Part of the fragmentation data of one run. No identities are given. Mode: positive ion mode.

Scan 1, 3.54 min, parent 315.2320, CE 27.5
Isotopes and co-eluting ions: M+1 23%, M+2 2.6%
129.0552:1 315.2325:100

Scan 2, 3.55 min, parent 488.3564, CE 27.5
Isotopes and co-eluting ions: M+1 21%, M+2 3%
62.0609:18 80.9486:24 90.9773:28 97.0063:18 155.0107:6 158.9645:16 216.9229:41 219.0659:6 226.9518:25 294.8794:9 316.3430:6 346.3339:11 347.3371:100 429.5144:5

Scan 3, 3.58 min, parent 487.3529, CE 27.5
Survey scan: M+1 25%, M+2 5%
62.0609:19 97.0078:11 155.0107:6 315.3396:7 346.3339:100

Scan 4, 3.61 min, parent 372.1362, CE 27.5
65.9915:100 82.9458:10 90.9773:17 97.0078:30 98.9847:26 174.9927:23 244.7584:9 249.9948:8 250.9997:11 265.2972:9 288.9778:8 319.1336:8 327.0783:19 348.3526:9

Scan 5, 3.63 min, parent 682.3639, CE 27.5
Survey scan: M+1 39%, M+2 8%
97.0057:10 97.0092:7 216.9230:9 393.0869:8 469.1168:4 525.1815:30 581.2442:100 637.3074:35

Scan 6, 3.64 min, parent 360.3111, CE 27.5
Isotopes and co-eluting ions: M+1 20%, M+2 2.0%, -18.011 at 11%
97.0072:8 164.9210:17 224.8763:10 342.2152:100

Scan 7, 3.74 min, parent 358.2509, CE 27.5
91.0549:95 96.9225:12 97.0060:24 97.0093:17 149.0238:43 164.9210:100 191.0714:10 209.0815:17 215.0837:56 222.8793:49 232.9084:12 271.1468:12 275.1411:16 358.2464:20

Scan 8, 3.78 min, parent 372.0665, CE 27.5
70.0778:20 90.9773:27 91.0580:35 97.0072:100 97.0682:20 98.9848:65 107.9673:21 174.9923:29 251.0008:25 265.8143:19 274.2862:20 300.0649:23 327.0784:83 332.3789:21

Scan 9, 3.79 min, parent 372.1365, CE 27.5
81.9146:28 90.9773:75 91.0582:38 93.8562:27 97.0087:48 98.9847:100 174.9927:63 266.7308:30 275.0356:26 282.2485:31 327.0778:73 363.6522:27

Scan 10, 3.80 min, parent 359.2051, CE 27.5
97.0071:6 164.9208:60 222.8794:32 232.9083:11 257.1539:4 341.1902:4 341.2117:100

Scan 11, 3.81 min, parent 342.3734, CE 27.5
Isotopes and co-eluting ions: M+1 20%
66.0639:7 73.0292:1 80.9485:8 85.0666:1 90.0920:1 90.9773:3 97.0084:2 164.9207:2 216.9229:1 287.2036:1 301.1422:1 342.3736:100

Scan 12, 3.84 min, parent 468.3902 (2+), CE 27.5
66.3258:55 80.9485:24 89.0604:94 90.9773:19 97.0074:19 128.9539:33 133.0862:100 149.1175:12 158.9643:11 177.1124:45 206.8948:11 216.9231:27 239.1493:9 283.1758:78

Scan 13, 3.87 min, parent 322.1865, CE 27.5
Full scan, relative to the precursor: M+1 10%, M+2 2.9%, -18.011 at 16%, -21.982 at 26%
65.9786:100 89.0603:14 97.0060:21 107.9672:8 134.8835:8 134.8888:8 176.8665:8 187.0970:25 228.0713:10 260.2938:7 261.1660:7 296.1409:8 318.1673:9

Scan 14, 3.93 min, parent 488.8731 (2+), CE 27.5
80.9486:50 90.9773:49 97.0059:9 97.0090:8 156.6073:5 158.9645:65 196.8255:5 216.9230:96 226.9518:100 267.7160:5 294.8789:7 301.2827:5 633.3792:6 651.6496:5

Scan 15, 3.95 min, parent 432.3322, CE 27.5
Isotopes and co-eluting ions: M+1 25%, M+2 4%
65.9012:81 65.9031:100 65.9043:25 85.0403:14 90.9773:90 97.0066:55 127.1166:15 133.8504:14 158.9645:43 164.9209:30 178.9582:14 306.8520:91 403.9598:14 421.3863:15

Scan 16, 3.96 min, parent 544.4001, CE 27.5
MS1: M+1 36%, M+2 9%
57.0708:54 257.0807:7 285.1490:10 313.1442:22 323.2007:10 341.2119:20 369.2068:61 379.2643:14 397.2744:23 407.2590:7 425.2693:100 453.3373:10 463.3214:8 481.3323:68

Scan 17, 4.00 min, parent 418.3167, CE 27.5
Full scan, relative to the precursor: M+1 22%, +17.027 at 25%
80.9430:14 80.9486:24 90.9773:19 97.0079:100 143.0960:12 164.9209:50 222.8798:31 224.8759:20 228.9744:17 232.9088:20 275.7527:11 282.8347:13 287.8719:12 302.7683:13

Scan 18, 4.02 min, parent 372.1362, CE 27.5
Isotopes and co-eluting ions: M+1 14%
90.9772:44 97.0083:100 98.9847:64 107.9673:20 133.9012:17 159.1949:17 169.9988:19 174.9926:62 206.8139:19 230.9472:23 304.8860:19 327.0785:58

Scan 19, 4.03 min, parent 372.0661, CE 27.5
82.9457:56 85.0568:19 90.9773:43 97.0074:80 98.9848:100 106.0868:22 107.9674:31 139.8783:28 163.7974:24 174.9923:80 209.0900:21 225.0141:23 251.0007:46 327.0784:62

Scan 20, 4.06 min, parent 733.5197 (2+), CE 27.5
111.1174:6 117.0915:14 124.0811:5 131.0706:7 133.0863:100 146.0940:5 155.0994:4 168.1070:6 177.1125:39 199.1256:8 221.1388:14 866.6547:4 1247.4736:4 1429.2953:5

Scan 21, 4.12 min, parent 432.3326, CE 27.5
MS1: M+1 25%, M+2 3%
62.0602:8 65.8895:100 80.9486:12 90.9773:56 97.0058:14 97.0089:18 130.0468:8 158.9646:25 164.9206:12 226.9523:13 306.8527:49

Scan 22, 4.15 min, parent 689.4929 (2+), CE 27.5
97.0061:5 97.1019:7 111.1174:6 117.0915:19 131.0708:7 133.0863:100 146.0942:6 149.1176:11 155.0992:7 175.0971:6 177.1125:40 199.1257:4 221.1387:12 283.1759:5

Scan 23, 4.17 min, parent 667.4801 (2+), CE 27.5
97.0067:8 102.0681:8 111.1173:5 117.0915:14 124.0810:8 131.0707:6 133.0863:100 149.1177:8 155.0993:6 175.0970:5 177.1125:44 199.1259:8 221.1386:12 265.1650:6

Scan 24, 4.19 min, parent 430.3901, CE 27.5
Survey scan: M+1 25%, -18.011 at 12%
90.9773:51 158.9644:56 226.9520:34 311.2950:100 430.3901:22

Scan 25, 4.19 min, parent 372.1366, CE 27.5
82.9458:33 90.9773:99 97.0055:35 97.0082:51 98.9847:100 107.9675:43 110.0927:31 159.0713:27 164.9206:30 165.0124:29 174.9927:77 251.0001:60 263.9397:29 327.0787:89

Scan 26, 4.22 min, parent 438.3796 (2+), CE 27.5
80.9486:6 89.0604:60 90.9772:7 97.0057:11 97.0092:8 133.0863:88 149.1176:9 151.0967:12 155.0108:7 164.9211:8 177.1126:25 195.1231:7 234.9039:7 239.1494:100

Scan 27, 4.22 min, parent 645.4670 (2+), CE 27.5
89.0604:91 97.1018:7 117.0915:15 131.0708:10 133.0863:100 149.1176:14 155.0992:7 175.0971:4 177.1125:43 199.1258:6 221.1387:14 226.9518:5 239.1492:4

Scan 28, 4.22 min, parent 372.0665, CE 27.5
88.0765:39 90.9774:33 91.0581:31 97.0065:100 97.0093:32 98.9847:98 131.8677:33 142.0528:34 174.9927:95 209.9749:33 251.0000:44 274.8973:39 327.0782:68 331.8683:35

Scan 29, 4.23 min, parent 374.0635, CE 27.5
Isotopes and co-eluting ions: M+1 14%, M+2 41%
57.0707:31 75.9710:18 90.9773:35 97.0071:41 98.9848:51 121.0288:33 164.9208:31 174.9928:34 177.0916:37 213.1853:32 245.1178:100 301.1808:96 306.8514:27 361.2368:19

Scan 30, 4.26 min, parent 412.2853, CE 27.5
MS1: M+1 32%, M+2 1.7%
57.0707:17 62.9156:11 80.9486:39 82.9457:31 90.9774:39 97.0081:26 158.9645:10 208.8914:10 216.9236:15 218.9206:29 328.0816:24 344.6864:10 349.2173:34 367.2274:100

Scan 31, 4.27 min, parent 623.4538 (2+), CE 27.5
87.0447:22 89.0604:100 97.0069:9 102.0681:6 117.0915:13 124.0810:5 131.0705:7 133.0863:95 149.1175:11 155.0994:7 177.1125:38 199.1258:6 221.1388:10 283.1758:6

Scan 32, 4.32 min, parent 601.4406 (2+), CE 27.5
85.1019:14 87.0447:20 89.0604:100 97.1018:6 102.0681:6 117.0916:10 124.0810:7 131.0709:8 133.0863:95 149.1176:14 155.0993:5 177.1126:40 199.1257:9 221.1391:12

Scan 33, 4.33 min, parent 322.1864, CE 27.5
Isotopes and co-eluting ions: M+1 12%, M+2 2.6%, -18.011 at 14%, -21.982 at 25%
80.1076:46 89.0606:98 97.0058:100 105.0334:45 141.0916:52 157.0499:98 187.0973:56 193.8620:63 299.0620:93

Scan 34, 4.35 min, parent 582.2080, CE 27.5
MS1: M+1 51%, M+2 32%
97.0059:68 97.0092:42 126.8968:25 164.9211:41 213.8816:34 229.9232:27 232.9090:44 242.9269:28 260.3034:31 307.3189:33 355.0710:100 412.7207:32 444.0252:32 466.4696:41

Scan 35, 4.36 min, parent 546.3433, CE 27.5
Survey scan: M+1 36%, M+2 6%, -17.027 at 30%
57.0708:64 80.9486:36 90.9775:26 97.0058:22 97.0090:19 158.9644:14 164.9205:18 173.0602:12 216.9231:84 226.9526:21 229.1228:100 353.2484:12 455.2440:67 511.3041:12

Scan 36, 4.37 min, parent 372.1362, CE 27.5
73.0477:23 90.9774:48 91.0581:100 92.0578:15 97.0075:42 98.9849:58 116.8655:15 133.1047:25 174.9926:44 251.0005:18 285.0100:30 286.0114:53 327.0792:40 356.0718:24

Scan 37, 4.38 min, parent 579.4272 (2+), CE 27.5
80.0551:7 85.1019:16 87.0448:13 89.0604:100 102.0680:6 107.0708:6 117.0915:8 131.0706:6 133.0863:88 146.0941:6 149.1174:11 155.0993:6 177.1125:40 221.1387:7

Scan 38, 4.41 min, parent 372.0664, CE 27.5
71.0461:32 81.1177:31 88.0766:31 90.9773:58 91.0580:78 97.0068:57 98.9848:100 133.1046:40 159.0426:35 174.9927:70 179.1432:34 286.0103:75 327.0782:53 356.0708:51

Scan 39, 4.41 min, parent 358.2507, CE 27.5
57.0708:10 90.9772:11 91.0549:100 97.0059:16 97.0090:16 149.0238:57 151.0845:9 159.0211:9 164.9208:92 191.0709:10 209.0814:16 215.0837:38 222.8798:58 232.9084:19

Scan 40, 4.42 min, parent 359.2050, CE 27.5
91.0547:5 97.0054:6 97.0087:10 107.9671:4 164.9209:100 222.8795:54 232.9083:17 341.2119:24

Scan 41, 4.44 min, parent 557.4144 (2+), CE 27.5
85.1019:15 87.0448:14 89.0604:100 97.1018:8 102.0682:9 117.0915:9 124.0811:9 133.0863:87 149.1176:15 155.0994:7 177.1125:44 216.9230:12 221.1389:9 226.9520:14

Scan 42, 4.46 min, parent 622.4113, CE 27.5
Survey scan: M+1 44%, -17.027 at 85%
59.0345:5 78.9242:5 97.0083:21 119.0109:5 200.1893:5 223.0786:6 292.8639:5 300.8970:6 326.8084:5 350.8221:7 419.3948:5 475.2495:69 531.3120:100 611.1589:5

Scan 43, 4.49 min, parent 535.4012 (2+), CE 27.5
85.1019:15 87.0448:18 89.0604:100 97.0078:7 102.0682:8 107.0707:7 117.0915:10 124.0810:8 133.0863:84 149.1176:15 155.0995:6 177.1125:37 199.1256:9 221.1390:5

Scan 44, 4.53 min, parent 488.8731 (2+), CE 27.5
80.9485:40 90.9773:51 97.0061:5 97.0091:7 158.9643:47 164.9205:5 216.9230:100 217.7533:4 219.0661:4 226.9519:95 294.8790:7 455.0309:4

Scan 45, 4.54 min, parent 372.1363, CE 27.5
53.9003:27 58.0011:20 82.9454:28 90.9773:68 91.0580:31 93.9651:23 97.0069:91 98.9848:71 103.9677:23 107.9673:30 174.9926:87 235.0502:26 251.0006:34 327.0788:100

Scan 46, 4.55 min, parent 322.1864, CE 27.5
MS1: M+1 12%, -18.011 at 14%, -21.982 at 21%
62.9217:41 78.0017:43 97.0067:100 97.0094:57 128.9537:52 157.0497:85 187.0968:55

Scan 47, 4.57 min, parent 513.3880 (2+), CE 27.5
71.0863:18 85.1019:15 87.0447:15 89.0604:100 97.0079:7 102.0682:10 117.0914:8 124.0810:8 133.0863:87 149.1176:13 155.0994:8 177.1125:37 199.1254:7 221.1387:11

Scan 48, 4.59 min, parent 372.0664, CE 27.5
65.9922:18 65.9941:100 82.9457:14 90.9774:24 91.0579:22 97.0053:21 97.0085:26 98.9848:53 107.9676:12 159.0420:13 174.9924:30 251.0009:14 286.0098:15 327.0800:23

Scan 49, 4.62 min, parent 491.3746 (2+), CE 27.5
71.0863:20 73.0655:8 85.1018:17 87.0447:11 89.0604:100 102.0681:7 107.0708:8 124.0811:8 133.0863:93 149.1177:16 155.0994:7 177.1124:42 218.9200:8 221.1388:8

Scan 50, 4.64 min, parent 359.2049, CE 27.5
91.0549:4 92.0582:4 96.9224:5 97.0058:5 97.0086:6 164.9208:100 222.8794:56 232.9086:17 341.2115:17

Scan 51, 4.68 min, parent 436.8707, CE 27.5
57.0708:18 71.0863:32 96.9223:5 97.0077:6 149.0237:100 150.0270:19 164.9208:23 167.0342:31 168.0375:6 191.0706:14 209.0811:20 210.0848:5 232.9083:38 300.8961:8

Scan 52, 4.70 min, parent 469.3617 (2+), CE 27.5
65.8357:19 65.8377:9 71.0863:25 85.1019:18 87.0447:14 89.0604:100 97.0073:8 107.0709:8 133.0863:90 149.1176:16 177.1125:43 199.1257:8 221.1387:13 283.1758:8

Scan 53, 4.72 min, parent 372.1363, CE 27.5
60.0816:31 90.9774:100 91.0580:47 97.0064:96 97.1020:27 98.9848:88 107.9674:32 151.9283:27 159.0419:28 174.9926:62 261.9706:31 286.0099:38 305.9847:26 327.0776:55

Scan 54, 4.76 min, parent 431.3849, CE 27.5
90.9773:100 158.9645:93 226.9519:51

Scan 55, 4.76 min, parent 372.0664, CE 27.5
82.9458:22 90.9773:46 91.0580:29 97.0069:100 98.9848:70 107.9673:28 129.0553:26 174.9928:76 251.0011:32 264.0663:21 268.3035:21 327.0785:77 331.9729:22 332.0501:23

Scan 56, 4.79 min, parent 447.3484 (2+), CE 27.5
66.0258:34 71.0863:22 85.1018:19 87.0448:11 89.0604:100 90.9772:18 97.0085:10 107.9674:17 133.0862:97 149.1176:14 155.0992:9 158.9642:22 177.1125:29 226.9518:25

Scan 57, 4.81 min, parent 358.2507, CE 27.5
51.0176:9 91.0549:100 97.0067:30 103.1325:9 149.0235:50 164.9208:99 191.0709:15 205.2013:9 213.0333:9 215.0836:37 222.8798:68 275.1411:29 331.2037:11 333.1095:9

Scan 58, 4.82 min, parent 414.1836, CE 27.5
90.9773:14 97.0059:17 97.0092:12 102.1284:18 171.0057:24 172.0094:10 189.0161:29 190.0197:18 197.1436:5 220.9352:5 301.1414:46 302.1448:100 327.0791:24 369.1255:7

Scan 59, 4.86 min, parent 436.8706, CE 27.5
57.0708:19 66.0424:5 71.0863:26 149.0237:100 150.0270:16 164.9209:12 167.0343:30 168.0376:4 191.0706:14 209.0813:20 210.0847:5 232.9083:22

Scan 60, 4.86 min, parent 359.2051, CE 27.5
65.9924:31 65.9944:6 97.0077:12 164.9209:100 222.8797:52 232.9083:12 341.2120:10

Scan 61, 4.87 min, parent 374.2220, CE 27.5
57.0706:4 87.9997:3 96.8724:2 97.0074:8 98.9847:8 128.9590:2 164.9210:7 174.9928:5 212.7897:2 213.1858:3 220.9346:3 306.8519:7 316.9084:3 374.2224:100

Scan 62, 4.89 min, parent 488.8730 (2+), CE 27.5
80.9485:35 90.9773:40 97.0076:9 158.9644:53 216.9230:100 226.9518:97 381.3150:4

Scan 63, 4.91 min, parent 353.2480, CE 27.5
57.0708:35 65.9991:22 66.0010:5 80.9486:100 90.9773:92 97.0083:8 148.9355:5 158.9644:41 164.9210:8 216.9230:14 241.1223:6 297.1855:31 338.2198:16 353.2444:9

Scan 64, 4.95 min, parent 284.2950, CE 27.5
63.0005:1 80.9486:9 89.0605:2 90.9773:3 95.0861:1 97.0068:4 147.9983:8 160.9767:1 164.9209:18 179.8082:1 216.9222:1 222.9695:1 276.0302:1 284.2954:100

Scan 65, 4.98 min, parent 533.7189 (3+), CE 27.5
133.0862:100 177.1121:43 199.1255:13 244.0035:10 379.1668:19 484.2258:11 725.6034:11 728.6030:10 816.3411:10 853.1306:10 867.0374:11 1013.2733:12 1129.3796:13 1485.2494:11

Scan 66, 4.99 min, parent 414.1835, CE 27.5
80.9486:6 90.9773:9 97.0061:21 97.0095:7 102.1284:7 171.0058:19 172.0089:9 189.0163:28 190.0195:15 301.1416:44 302.1449:100 327.0793:8 369.1252:5

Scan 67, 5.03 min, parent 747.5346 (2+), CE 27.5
113.0602:4 117.0915:17 124.0811:7 131.0707:10 133.0863:100 161.1177:4 175.0966:5 177.1125:37 199.1262:7 221.1389:11

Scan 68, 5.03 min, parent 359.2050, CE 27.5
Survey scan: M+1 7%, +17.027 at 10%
65.8960:8 65.8979:32 91.0549:5 97.0054:5 97.0087:9 164.9209:100 222.8795:63 232.9084:13 341.2118:12

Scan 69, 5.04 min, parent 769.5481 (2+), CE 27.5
113.0602:6 117.0916:12 124.0811:6 131.0706:13 133.0863:100 155.0995:6 161.1172:7 175.0965:5 177.1126:47 216.9230:5 221.1390:9 226.9518:5 283.1749:5 327.2015:5

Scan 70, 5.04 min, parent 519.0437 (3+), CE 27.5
133.0863:100 168.1073:8 177.1127:49 195.7120:8 221.1387:11 299.0621:10 341.6778:8 362.1895:17 375.5572:8 418.2522:26 422.5508:10 434.2217:9 474.3153:18 544.5198:8

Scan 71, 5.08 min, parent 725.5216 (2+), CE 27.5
102.0680:5 111.1172:6 117.0915:16 124.0810:6 131.0706:7 133.0863:100 146.0941:4 155.0993:7 175.0970:5 177.1125:38 221.1390:14 300.8954:4 335.1260:8 413.2670:6

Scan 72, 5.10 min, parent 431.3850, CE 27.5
65.9487:11 65.9507:5 90.9773:82 97.0083:4 158.9645:100 226.9520:50

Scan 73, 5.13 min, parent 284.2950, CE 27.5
62.9826:1 80.9486:12 90.9773:4 96.0896:1 97.0083:5 125.0001:1 133.0864:1 147.9983:5 160.9772:1 164.9209:16 218.0209:1 228.8858:1 228.8957:1 284.2953:100

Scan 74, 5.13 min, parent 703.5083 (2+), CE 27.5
97.1017:6 102.0682:9 111.1173:5 117.0914:16 124.0809:6 131.0706:8 133.0862:100 149.1174:7 175.0968:5 177.1124:49 184.0739:8 199.1256:6 221.1388:10 226.9520:15

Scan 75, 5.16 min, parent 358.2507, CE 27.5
91.0549:100 96.9223:12 97.0061:31 97.0095:15 110.1186:8 149.0237:59 159.0208:8 164.9209:93 175.0158:8 209.0811:12 215.0834:34 222.8795:49 232.9084:17 275.1408:22

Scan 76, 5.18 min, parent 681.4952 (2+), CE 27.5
97.1018:6 102.0680:5 111.1172:4 117.0915:16 124.0808:8 131.0705:6 133.0862:100 149.1173:10 155.0992:6 175.0969:4 177.1125:42 199.1255:6 221.1384:10 283.1748:6

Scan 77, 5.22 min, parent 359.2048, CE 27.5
91.0549:9 96.9225:8 97.0054:7 97.0087:15 110.0475:4 164.9209:100 222.8795:63 225.9611:4 232.9085:12 339.9825:4 341.2119:16

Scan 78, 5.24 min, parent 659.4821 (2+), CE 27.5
97.0072:5 97.1017:5 102.0682:5 117.0916:13 124.0810:6 131.0707:8 133.0863:100 149.1176:11 155.0994:8 175.0968:5 177.1125:37 199.1256:6 221.1388:11 283.1754:5

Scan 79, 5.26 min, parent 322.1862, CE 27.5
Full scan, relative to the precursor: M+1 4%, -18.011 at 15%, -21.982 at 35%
57.9373:21 86.0984:16 87.9601:20 89.0605:32 90.8882:17 97.0072:100 107.9674:22 128.9535:23 157.0497:37 180.8945:26 184.8663:18 187.0969:55

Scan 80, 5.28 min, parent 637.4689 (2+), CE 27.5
89.0603:91 97.1017:6 111.1172:6 117.0914:12 124.0811:9 131.0706:9 133.0862:100 149.1176:11 155.0995:7 175.0967:7 177.1124:44 199.1258:7 221.1386:10 581.2434:9

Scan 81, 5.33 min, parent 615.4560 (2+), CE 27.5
85.1019:15 87.0447:20 89.0604:100 97.0080:9 102.0681:7 117.0915:13 124.0811:9 131.0707:8 133.0863:100 146.0939:7 149.1177:15 155.0995:10 177.1125:42 221.1386:16

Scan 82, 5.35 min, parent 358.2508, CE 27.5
71.9040:8 75.9957:9 91.0549:100 96.9224:8 97.0071:27 149.0238:32 164.9209:72 209.0813:11 215.0837:38 222.8793:60 232.9085:22 275.1414:21 289.9301:8 298.8232:9

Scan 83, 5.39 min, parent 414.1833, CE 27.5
80.9485:5 90.9773:5 97.0066:13 102.1284:6 171.0058:21 172.0089:8 189.0163:29 190.0197:19 301.1419:47 302.1450:100 327.0785:7

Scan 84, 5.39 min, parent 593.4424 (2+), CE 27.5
85.1018:13 87.0448:17 89.0604:100 97.0075:7 97.1019:7 102.0682:8 117.0915:13 124.0812:12 133.0863:98 149.1175:14 155.0994:7 177.1126:38 199.1257:7 221.1387:10

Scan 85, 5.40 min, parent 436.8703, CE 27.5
57.0708:17 71.0863:30 149.0237:100 150.0270:18 164.9208:11 167.0342:30 168.0375:6 191.0707:15 209.0812:19 232.9083:18

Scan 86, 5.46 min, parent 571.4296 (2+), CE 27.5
85.1024:4 87.0452:5 89.0609:25 133.0863:29 177.1125:12 233.1540:14 459.2537:7 473.3062:8 515.3167:18 543.3843:100

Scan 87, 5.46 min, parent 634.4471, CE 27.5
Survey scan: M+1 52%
90.9772:22 97.0051:5 97.0080:14 158.9645:41 226.9519:100 233.1541:11 459.2559:7 473.3058:9 515.3174:15 543.3844:63 571.3795:38

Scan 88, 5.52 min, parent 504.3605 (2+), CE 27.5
89.0604:5 96.9224:9 97.0055:9 97.0089:12 164.9211:19 232.9082:100 300.8958:82 347.1777:58 368.8842:7 403.2402:33 407.2350:17 459.3036:11 463.2988:11 1008.1502:5

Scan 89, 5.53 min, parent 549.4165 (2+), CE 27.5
85.1019:13 87.0448:14 89.0603:100 97.0077:13 117.0914:7 124.0810:8 133.0863:84 146.0939:9 149.1175:14 155.0995:6 177.1125:37 221.1385:7 265.1651:7 283.1754:7

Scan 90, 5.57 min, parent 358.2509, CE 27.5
52.9609:7 57.0707:8 65.9645:100 91.0549:95 92.0590:10 97.0075:32 149.0237:55 159.0210:18 164.9210:84 175.0159:12 215.0833:39 222.8797:48 232.9094:18 275.1415:12

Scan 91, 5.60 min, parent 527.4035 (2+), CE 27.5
85.1019:17 87.0449:12 89.0604:100 97.0065:7 102.0682:7 117.0916:7 124.0811:7 133.0863:93 134.0897:8 149.1175:18 155.0993:8 177.1126:52 221.1388:10 327.2019:7

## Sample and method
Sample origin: Homo sapiens
MS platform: Thermo Q Exactive Orbitrap
Sample: time: day 12; treatment: adipogenic differentiation cocktail; extract: ACN phase; strain: TERT-hWA; material: Adipocyte spheroids; method: ACN phase; reversed phase C18; positive mode
Dataset: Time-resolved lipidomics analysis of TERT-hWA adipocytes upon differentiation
